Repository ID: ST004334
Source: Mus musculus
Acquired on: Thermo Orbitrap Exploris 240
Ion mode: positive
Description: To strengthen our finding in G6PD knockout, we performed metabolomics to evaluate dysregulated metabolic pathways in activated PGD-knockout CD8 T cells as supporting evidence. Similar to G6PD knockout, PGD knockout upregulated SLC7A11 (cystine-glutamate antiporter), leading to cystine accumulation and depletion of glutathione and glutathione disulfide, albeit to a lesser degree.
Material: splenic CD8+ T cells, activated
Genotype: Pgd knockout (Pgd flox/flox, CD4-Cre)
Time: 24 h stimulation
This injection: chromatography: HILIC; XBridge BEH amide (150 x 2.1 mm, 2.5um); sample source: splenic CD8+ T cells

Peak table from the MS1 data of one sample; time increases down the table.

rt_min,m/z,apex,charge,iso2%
15.40,476.899,9.3e4,-,-
15.40,571.830,9.0e4,-,-
15.40,566.847,7.7e4,-,-
15.40,560.839,7.5e4,-,-
15.41,462.904,3.2e5,-,-
15.41,227.658,3.1e5,-,-
15.41,484.886,2.8e5,-,-
15.41,547.869,2.2e5,-,-
15.41,512.932,2.0e5,-,-
15.41,368.974,1.4e5,-,-
15.41,501.885,1.4e5,-,-
15.41,602.865,1.2e5,-,-
15.41,590.850,1.0e5,-,-
15.41,558.902,1.0e5,-,-
15.41,513.865,9.3e4,-,-
15.41,455.865,8.7e4,-,-
15.41,630.868,7.8e4,-,-
15.41,565.858,7.7e4,-,-
15.43,541.897,3.1e5,-,-
15.43,500.895,2.7e5,-,-
15.43,650.872,2.0e5,-,-
15.43,528.849,1.6e5,-,-
15.43,477.923,1.6e5,-,-
15.43,399.919,1.5e5,-,-
15.43,512.875,1.4e5,-,-
15.43,638.926,1.2e5,-,-
15.43,542.886,1.2e5,-,-
15.43,612.832,1.1e5,-,-
15.43,536.879,9.8e4,-,-
15.44,488.914,4.0e5,-,-
15.44,294.939,3.2e5,-,-
15.44,636.947,2.5e5,-,-
15.44,506.868,2.4e5,-,-
15.44,588.871,1.6e5,-,-
15.44,652.846,1.6e5,-,-
15.44,732.875,1.6e5,-,-
15.44,610.853,9.3e4,-,-
15.46,476.934,4.2e5,-,-
15.46,292.951,2.1e5,-,-
15.46,465.866,1.8e5,-,-
